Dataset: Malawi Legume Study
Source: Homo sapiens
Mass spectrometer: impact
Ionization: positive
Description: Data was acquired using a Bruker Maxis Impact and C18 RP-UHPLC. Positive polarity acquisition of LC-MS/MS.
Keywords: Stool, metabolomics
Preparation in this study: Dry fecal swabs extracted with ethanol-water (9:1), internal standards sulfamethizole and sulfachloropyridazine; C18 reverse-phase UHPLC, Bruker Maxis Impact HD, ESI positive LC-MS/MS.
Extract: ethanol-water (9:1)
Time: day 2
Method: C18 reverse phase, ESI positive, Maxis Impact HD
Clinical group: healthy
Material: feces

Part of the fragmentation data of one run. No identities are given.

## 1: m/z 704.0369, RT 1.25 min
mz,intensity
644.0149,999
461.4955,102
218.9730,96
237.9157,93
582.0369,93
394.6751,87
510.8344,87
232.1335,81
523.4725,81
538.0267,81
558.1430,81
643.9365,81
247.9658,78
422.1167,75
602.0346,75
643.8221,75
645.0004,75
645.9727,75
605.9509,69
627.4427,69
645.0363,69
112.9901,66
401.9248,66
435.8979,66
606.0056,63
623.0232,63
323.3557,60
382.8741,60
464.5054,60
514.1212,60
518.0135,60
574.9018,60
126.0529,57
372.2314,57
639.1879,57
685.9809,57

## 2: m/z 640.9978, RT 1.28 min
mz,intensity
602.0251,999
245.9359,587
579.8818,571
418.7492,476
427.5028,476
440.7488,444
477.0130,444
610.0819,444
614.1923,444
562.0191,428
269.1642,412
261.8648,396
513.1360,380
464.8145,365
553.0092,365
582.5116,365
538.0361,349
637.2280,349
233.9406,333
387.2822,333
389.9706,333
402.8778,333
442.4340,333
495.5260,333
225.0009,317
632.4213,317
418.9998,301
558.8298,301
404.0267,285
477.8719,285
479.2041,285
568.5274,285
617.9490,270
545.9916,254
623.0316,254

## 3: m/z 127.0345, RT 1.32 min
mz,intensity
102.9737,999
84.9617,758
84.0449,413
108.0398,379
81.0278,327
82.0638,275

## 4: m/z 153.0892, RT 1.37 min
mz,intensity
107.0491,999
153.0886,230
108.0519,203
109.0939,112
116.9362,112
128.9900,112
118.9145,81
147.0341,78
145.0067,58

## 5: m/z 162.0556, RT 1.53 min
mz,intensity
162.0528,999
144.0451,105
134.0563,95
108.0164,93
151.0253,83
160.0289,83
135.0584,51
140.9926,49

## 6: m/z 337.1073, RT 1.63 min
mz,intensity
337.1042,999
130.0620,123
201.1294,51
118.0906,49
162.0541,48
282.0212,48
307.0842,46
242.0108,41
297.1004,41
312.9254,41
331.2212,41
84.0825,39
111.1139,35
183.0361,35
176.0753,33
262.1008,32
266.1795,32
170.9729,30
284.0135,30
291.8395,30

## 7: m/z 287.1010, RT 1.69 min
mz,intensity
287.0975,999
161.0452,113
82.0744,98
271.0843,85
249.9807,80
235.9493,75
105.0313,73
169.0145,70
195.0347,70
217.1544,70
90.9751,65
235.0274,65
205.0022,63
270.0659,63
84.0820,60
208.0254,60
173.0127,58
234.9556,58
239.0301,58
152.0282,55
188.0211,55
116.0743,53
159.0388,53
127.0341,50
171.1404,48
241.0971,48
261.0413,45
284.0027,43
114.1358,40

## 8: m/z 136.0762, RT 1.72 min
mz,intensity
136.0768,999
105.0346,82

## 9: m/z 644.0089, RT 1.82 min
mz,intensity
644.0104,999
641.0012,144
602.0281,52
426.7917,30
603.0292,30
455.9831,27
587.8558,26
209.0728,25
419.3066,25
641.2123,25
393.8926,24
251.9235,23
392.7540,23
595.2284,23
594.6538,22
641.4915,22
116.9852,21
266.1462,21
367.0281,21
518.0048,21
595.6595,21
640.2614,21
641.2682,21
291.9366,19
378.9610,19
400.8145,19
230.1172,19
478.9675,19
335.9191,18
441.8338,18
336.7998,17
351.1382,17
458.2241,17
522.2683,17
559.1836,17
581.9637,17

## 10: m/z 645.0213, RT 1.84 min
mz,intensity
645.0125,999
518.2592,493
566.2054,433
467.1382,397
261.8770,373
602.5861,361
437.9122,349
390.4200,337
370.8827,313
485.8853,313
543.8719,301
301.0620,289
469.4458,289
538.9335,289
381.1037,277
502.9953,277
505.1451,277
196.0795,265
209.0842,265
338.0297,265
138.0523,253
436.8318,253
558.2673,253
385.9495,241
479.0367,241
563.0153,241
633.8029,241
285.1706,217
513.9990,217
556.8760,217
279.0942,205
425.9697,205
584.0229,205
624.2264,205
641.5234,205
642.0043,205

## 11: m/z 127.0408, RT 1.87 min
mz,intensity
127.0403,999
84.9594,439
102.9706,242
88.0248,97
115.9994,59
121.9899,54

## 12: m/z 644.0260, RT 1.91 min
mz,intensity
641.0085,999
339.2100,229
478.7766,209
251.9780,202
454.4250,196
482.3626,196
145.0453,183
463.2649,183
468.1576,183
227.9594,176
447.0865,170
602.0217,170
276.0585,163
405.1134,163
445.3984,163
597.9642,163
641.9941,163
345.3813,157
271.9226,150
315.1246,144
329.1192,144
339.0771,144
468.8440,144
507.0221,144
159.1149,137
247.9218,137
274.9332,137
313.9793,137
378.8775,137
144.0627,131
187.0033,131
253.9157,131
329.0677,131
446.9211,131
465.9279,131
516.9114,131

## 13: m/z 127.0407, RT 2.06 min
mz,intensity
127.0397,999
84.9603,313
85.9674,95
98.0743,88
109.0304,54

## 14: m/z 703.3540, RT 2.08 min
mz,intensity
644.0087,999
645.0143,191
545.0658,94
602.0323,94
362.7870,91
451.8913,83
511.1197,83
337.1074,77
539.9996,77
640.9855,77
463.5467,75
643.9202,75
672.0858,75
695.3226,75
249.0864,72
273.9563,72
618.2580,72
107.9678,69
409.1943,69
246.0950,66
284.1541,66
462.2530,66
126.0573,64
456.8362,64
582.0099,64
177.1180,61
230.1178,61
295.8697,61
315.1706,61
387.2364,61
441.9875,61
602.0009,61
640.8388,61
696.7004,61
265.1087,58
388.1783,58

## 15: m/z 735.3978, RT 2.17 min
mz,intensity
371.1954,999
735.4082,859
372.1993,336
266.1475,260
199.1068,183
169.0962,153
541.2183,146
353.1814,140
450.1266,137
572.8659,120
267.1667,117
664.3560,110
195.0193,103
365.2487,103
633.1100,100
507.6136,97
407.0700,93
197.1335,90
440.4915,90
543.9769,87
608.0050,87
658.0314,87
665.3536,87
346.1180,83
363.2097,83
408.1653,83
141.1013,80
266.1921,80
274.0911,80
383.8168,80
440.4671,80
441.1404,80
623.0193,80
653.5608,80
519.9077,77
692.3288,77

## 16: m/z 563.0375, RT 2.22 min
mz,intensity
293.0130,999
295.0103,118
294.0157,106
312.0206,55
313.0210,47
86.0950,45
156.0133,43
297.1329,42
182.0891,34
308.0738,29
272.0052,28
311.0227,28
363.0072,27
292.8789,26
339.0962,26
295.0663,25
422.1666,24
475.6692,24
173.0962,23
404.0779,23
444.5020,23
274.0371,22
314.9847,22
430.6524,22
84.0444,22
221.1212,22
255.0045,22
515.7330,22
371.8013,21
403.0455,21
138.0406,20
436.3246,20
211.0330,19
231.0921,19
274.9401,19
186.0789,18

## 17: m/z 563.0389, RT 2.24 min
mz,intensity
293.0146,999
295.0085,153
294.0187,140
292.9727,69
345.0085,69
337.1091,67
519.1681,59
413.0010,57
311.9796,54
250.0179,53
213.9847,48
271.0319,48
395.9312,48
177.0524,46
393.9984,46
384.8356,45
473.9475,45
195.9673,41
296.1561,41
437.0563,41
192.0628,40
240.1306,40
293.1292,40
467.4456,40
363.0161,38
409.8960,38
472.5186,38
495.3110,38
512.9824,37
344.0395,35
475.9697,35
558.0043,35
403.0320,34
432.2041,34
466.9194,34
470.5296,34

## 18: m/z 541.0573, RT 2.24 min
mz,intensity
271.0336,999
156.0112,764
157.0145,168
421.1593,128
323.0005,107
243.0747,96
272.0432,87
155.0800,84
331.8839,84
520.7277,84
156.0388,81
358.6542,81
116.0292,75
245.0563,75
384.1524,75
142.9386,73
337.1631,70
204.0907,64
346.0089,64
477.7195,64
498.9110,64
158.0100,61
232.8878,61
259.1187,61
273.0277,61
204.0507,58
405.6959,58
488.9041,58
126.0494,55
265.0555,55
242.0944,52
314.1416,52
321.1779,52
380.8910,52
423.0385,52
293.0234,49

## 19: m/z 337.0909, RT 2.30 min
mz,intensity
86.0984,999
120.0812,948
264.0562,813
191.1156,711
330.9259,525
129.0811,508
177.0537,457
239.0952,440
295.1713,440
259.0959,406
290.9892,406
302.0343,406
270.9111,373
296.1542,373
102.0562,355
149.0182,355
158.9965,355
237.0921,355
266.1529,355
315.8877,355
188.0705,339
302.1224,339
169.0834,322
271.0514,322
322.9915,322
215.0358,305
247.0077,288
286.9298,288
292.0807,288
159.0879,271
306.8558,271

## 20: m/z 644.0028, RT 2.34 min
mz,intensity
641.0134,999
622.0414,542
438.4542,415
312.2356,372
484.9966,351
561.5334,351
582.8245,340
523.0792,330
601.1274,319
567.1406,298
168.1015,276
245.9329,276
320.0364,266
457.0349,266
281.0136,255
358.1109,255
429.5128,244
466.2583,244
479.9037,244
504.9987,244
637.9602,244
641.4993,244
271.0940,234
343.9484,234
447.8902,234
555.9900,234
640.9279,234
200.1400,223
473.3057,223
541.5109,223
168.0702,213
361.3258,213
388.7091,213
496.8390,213
623.0317,213
641.0865,213

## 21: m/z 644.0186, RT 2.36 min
mz,intensity
644.0126,999
409.9613,62
309.0117,57
215.1438,54
430.1255,50
367.9957,49
462.4168,47
266.9672,46
602.3598,46
287.9394,44
359.1027,44
325.1436,41
433.1021,41
483.0302,41
589.6361,41
188.0598,39
263.9727,39
448.1476,39
591.1420,39
603.6262,39
229.1010,37
265.0958,37
353.9573,37
407.0184,37
459.9757,37
515.1228,37
548.2275,37
344.8969,36
433.9844,36
606.5372,36
99.0432,34
179.9971,34
320.9723,34
466.2697,34
467.9225,34
564.8707,34

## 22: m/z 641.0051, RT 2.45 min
mz,intensity
641.0139,999
213.1209,759
438.5253,719
86.0978,679
593.4131,679
199.0665,639
136.0731,619
197.1532,619
278.0793,619
485.9970,619
602.0259,619
576.5917,599
190.8963,579
202.0537,579
451.8967,579
562.1852,559
414.9521,539
238.1107,519
396.9916,519
628.2521,519
284.9329,500
476.0016,500
537.1612,500
622.0192,500
110.0707,480
265.1333,480
497.6522,480
264.9344,460
428.9773,460
486.2841,460
504.5167,460
534.5822,460
621.0696,460
312.1575,440
470.9985,420
562.2175,420

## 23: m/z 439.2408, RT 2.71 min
mz,intensity
292.2028,999
439.2430,731
147.0439,669
204.1015,584
293.2050,255
275.1772,216
221.1258,132
205.1074,128
420.2289,59
323.0934,55
148.0484,54
119.0473,49
146.1661,48
274.1909,47
422.1638,46
353.1270,40
326.2021,37
421.2121,37
424.8953,36
120.0815,33
204.0542,33
300.1803,32
359.8132,32
155.1215,31
244.9972,31
304.9164,31
301.0122,30
140.0325,27
155.0088,26
174.0327,26
176.0593,26
294.9066,26
332.1200,26
423.1702,26
202.0604,26
139.0889,25

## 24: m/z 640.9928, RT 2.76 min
mz,intensity
602.0198,999
640.9922,396
548.8511,362
331.0828,336
213.0919,310
361.8528,301
474.0204,301
472.0790,284
334.9950,276
366.1329,267
374.0743,267
558.4607,267
623.1977,267
305.7736,258
408.1219,241
553.9514,233
286.1474,224
340.8605,224
341.8151,224
476.2079,224
563.2584,224
638.2491,224
229.0997,215
237.1283,215
254.0797,215
365.1784,215
478.9719,215
532.5083,215
560.1130,215
586.2161,215
328.6687,207
637.9691,207
331.9561,198
243.0251,181
407.0682,181
422.1510,181

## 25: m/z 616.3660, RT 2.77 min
mz,intensity
245.9374,999
393.9672,858
616.3633,820
204.9743,806
243.9399,759
476.0012,716
287.9485,674
212.9180,547
289.9424,523
267.9396,509
558.0113,457
309.9516,429
455.9873,429
247.9329,420
477.9900,420
274.9308,386
290.9318,377
269.9377,368
373.9608,335
246.9186,320
413.9746,320
333.9519,292
285.9447,288
248.9169,278
331.9514,278
494.0167,278
540.0090,278
254.9283,273
252.9354,250
465.1181,250
214.1205,245
229.9198,240
183.9553,212
185.9518,193
266.9315,193
167.9389,184

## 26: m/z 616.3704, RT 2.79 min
mz,intensity
245.9362,999
540.0061,738
246.9225,664
247.9337,593
243.9436,581
248.9147,483
227.9278,409
285.9553,406
289.9471,388
269.9336,377
206.9735,344
558.0148,341
475.9953,332
331.9493,308
477.9932,308
351.9585,290
329.9583,288
455.9904,273
393.9706,270
311.9442,261
204.9767,255
265.9465,208
336.9522,208
391.9803,208
267.9410,196
373.9578,193
411.9862,190
232.9187,184
353.9579,184
189.9652,166
274.9338,166
164.9600,163
616.3699,163
168.0033,151
125.9983,148
290.9224,148

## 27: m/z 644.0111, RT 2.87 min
mz,intensity
644.0126,999
504.9584,87
641.0128,87
596.1639,85
338.0717,77
633.0363,77
319.0526,75
437.1947,66
526.3163,66
274.0206,62
409.0957,62
482.1345,62
315.1328,60
317.0126,60
509.0228,60
546.4918,60
586.7121,60
617.9792,60
292.1997,58
228.9450,55
404.9305,55
486.1788,55
496.0705,55
250.9915,53
410.0381,53
420.9883,53
440.8479,53
548.6802,53
594.6420,53
140.0700,51
467.4853,51
481.1284,51
613.1733,51
641.4877,51
406.4332,49
438.4811,49

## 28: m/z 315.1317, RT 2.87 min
mz,intensity
315.1329,999
149.0604,211
105.0324,72
150.0616,59
287.1101,40
108.0610,35
110.0732,30
189.0504,29
219.2263,29
248.8809,27
289.9523,25
106.0428,23
256.0979,23
211.1376,22
217.0501,22
229.0262,22
267.0700,21
254.0674,20
311.9895,20
233.0720,20
247.0871,19
286.1298,19
297.1171,19
309.0872,19
225.1144,18
267.8633,18
236.0534,17
119.0790,15
203.0517,15
150.1387,14
258.1925,13
267.1161,13

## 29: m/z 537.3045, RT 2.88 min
mz,intensity
537.3105,999
391.2728,279
147.0455,248
171.1490,223
275.1739,125
373.2668,114
171.1222,91
222.0317,91
490.1539,87
251.1750,80
460.1536,80
195.0197,76
518.1749,76
457.2705,69
153.0265,67
165.0609,62
215.1436,62
338.3428,62
148.0497,60
169.0989,60
203.1125,60
205.0828,60
265.0504,60
365.9834,60
393.2428,60
534.3669,60
172.1529,58
255.0368,58
358.0721,58
383.0676,58
119.0489,56
180.1041,56
204.7725,56
350.1297,56
197.1310,54
365.1784,54

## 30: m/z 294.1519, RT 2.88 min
mz,intensity
158.0822,999
157.0998,160
136.0768,117
84.0428,113
159.0870,86
219.1088,76
247.1125,71
175.1122,57
158.0406,45
101.0742,38
276.1228,36
131.0885,33
136.0575,33
277.1252,33
201.0044,30
235.1739,26
130.0502,25
259.0696,25
243.9640,24
158.9886,22
251.0858,22
140.0371,21
193.1166,21
279.1796,21
149.0246,20
201.0638,20
277.2084,19
119.0847,17
215.0172,17
271.0103,17
154.0947,16
275.1354,15
83.0621,15

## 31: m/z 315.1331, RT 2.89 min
mz,intensity
315.1326,999
149.0616,361
263.0791,40
191.0345,34
297.1160,33
304.1476,28
268.9111,27
105.0334,26
129.1049,26
186.0902,24
247.0949,24
158.1181,24
313.2010,24
200.0686,22
80.9392,21
203.0904,21
230.9676,21
142.0506,20
197.0935,19
241.1011,19
287.0267,19
180.1026,18
213.0140,18
254.9918,18
272.1487,18
276.1492,18
150.0615,17
225.0671,16
162.9772,15
245.0873,15
299.9423,15
313.2344,15
214.1568,15
212.1177,13
313.2718,13

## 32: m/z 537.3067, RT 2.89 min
mz,intensity
537.3098,999
391.2740,387
147.0438,384
171.1536,337
204.1040,166
392.2821,142
203.1152,126
171.1793,113
252.0674,110
292.1589,103
423.0221,103
129.1415,100
411.8988,92
185.1387,89
421.2059,84
534.9434,84
148.0464,82
235.9711,79
275.1803,79
221.0896,76
366.8624,76
452.1360,74
415.9636,71
497.6861,71
100.0778,68
192.8913,68
291.0554,68
412.1607,68
431.0000,68
530.1987,68
132.0400,66
146.0607,66
341.1176,66
368.9738,66
119.0471,63
205.1087,63

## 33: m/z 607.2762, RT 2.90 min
mz,intensity
315.1345,999
316.1332,245
267.0035,151
421.0252,136
464.0070,118
162.0716,106
229.0549,103
540.6105,103
605.2404,103
107.0492,98
331.2550,95
470.1546,89
259.0783,86
328.9730,83
447.0361,83
572.1155,83
565.2854,80
414.0109,77
255.1154,74
371.2134,74
391.0714,74
583.2469,74
287.1050,71
379.0690,71
405.1982,71
158.9299,68
272.8965,68
590.4725,68
89.1137,65
209.1577,65
249.0684,65
272.9489,65
282.8966,65
372.1547,65
375.1993,65
417.1304,65

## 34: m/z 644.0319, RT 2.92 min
mz,intensity
602.0107,999
641.0134,957
298.9975,628
452.5064,457
404.9891,443
545.3176,443
220.0359,414
366.9683,414
485.3053,400
526.0393,400
190.9761,386
155.0005,371
318.1982,371
506.3247,371
527.4299,371
166.0829,357
215.1376,357
485.7358,357
491.4063,357
255.1312,343
395.9753,343
527.1685,343
611.3137,343
469.9427,328
640.9389,328
642.1851,328
259.9486,314
253.1388,300
425.9831,300
584.1707,300
604.0411,300
642.0139,300
195.1133,285
467.1335,285
585.2723,285
190.9984,271

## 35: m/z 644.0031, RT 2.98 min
mz,intensity
644.0101,999
641.0093,119
607.0435,103
530.1563,85
641.5082,77
602.0278,66
161.0074,64
641.0590,58
301.0695,55
296.9326,53
492.2050,53
363.1014,52
561.1017,52
391.0332,49
449.2990,47
463.0911,47
623.0670,45
234.1173,44
297.1556,42
418.9442,42
522.9995,42
242.9570,41
472.5072,41
587.9979,41
244.0913,39
390.1845,39
533.3184,39
623.2482,39
285.6969,38
447.0632,38
201.0223,36
402.1527,36
465.5245,36
552.7834,36
416.7410,34
477.1062,34

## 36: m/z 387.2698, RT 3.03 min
mz,intensity
205.1303,999
304.1512,115
196.0406,112
241.0082,109
385.3579,109
180.0134,106
329.2165,102
265.1371,99
331.9740,99
206.1325,96
319.9895,93
258.9816,90
117.1022,86
297.0214,86
118.0845,83
180.0972,80
363.3894,80
363.6856,80
223.1458,74
326.2530,74
205.0614,70
360.2442,70
387.2650,70
199.0872,67
217.0703,61
316.9861,61
147.1224,58
160.0088,54
214.0915,54
279.0582,54
338.0013,54
353.1897,54
385.2113,54
231.0277,51
385.1861,51

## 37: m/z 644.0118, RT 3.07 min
mz,intensity
644.0065,999
547.1023,129
602.0262,108
453.9935,97
473.6963,88
217.9034,86
418.7253,79
272.8670,77
401.3831,75
486.2577,75
601.9902,75
373.8160,72
444.0264,72
397.8978,70
568.9494,70
641.3203,70
120.0831,66
496.1630,66
273.0984,63
585.6390,63
638.0090,63
540.0284,61
241.0209,59
261.0307,59
448.2465,59
498.1331,59
517.7563,59
197.0057,56
414.3075,56
227.1568,54
293.9518,54
477.9698,54
210.8542,52
272.9711,52
371.0752,52
556.6331,52

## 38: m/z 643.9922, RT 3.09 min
mz,intensity
602.0295,999
641.0144,965
371.0419,881
641.3083,694
595.0473,593
215.1344,559
528.1368,559
155.0990,542
176.0413,542
417.9767,542
353.1769,525
505.1485,508
589.5355,508
306.8136,491
366.7806,491
489.3200,491
213.1239,457
258.0654,457
287.9462,457
641.4827,457
285.0296,440
554.2021,440
614.3774,440
631.8389,440
192.0770,423
323.0809,423
442.9302,423
552.3708,406
632.8231,406
241.1462,389
302.0060,389
457.4856,389
496.0596,389
642.2397,389
437.9387,373
439.1101,373

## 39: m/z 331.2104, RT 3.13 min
mz,intensity
331.2110,999
329.1997,219
149.0620,189
192.1126,105
200.0429,97
288.9786,97
329.1102,97
175.0294,95
235.0973,86
183.2119,81
270.0233,78
168.0261,76
292.0244,76
84.0451,67
162.9945,67
216.9057,67
263.0777,67
301.1263,67
228.9298,65
270.8860,65
317.0090,65
269.1334,62
161.1145,59
182.0788,59
310.9941,59
187.1171,57
322.9674,57
106.0429,54
190.9684,54
230.0584,54
248.9815,54
124.1207,51
132.1030,51
157.1055,51
264.9668,51
152.0732,49

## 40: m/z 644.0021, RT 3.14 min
mz,intensity
602.0301,999
438.1331,618
333.1607,599
436.2446,563
595.2064,527
426.2190,509
236.9319,490
642.3226,490
337.0784,472
342.9738,472
572.1645,472
641.0157,472
335.0508,454
380.9433,454
479.0797,454
522.1706,454
203.9349,436
236.0585,436
255.2030,436
405.9889,436
498.8546,436
553.5248,436
563.3664,436
642.0138,436
86.0968,418
376.3842,418
561.9165,418
571.0578,418
158.0088,400
382.0019,400
484.7202,400
485.3653,400
485.5625,400
509.2251,400
619.9650,400
172.9250,381
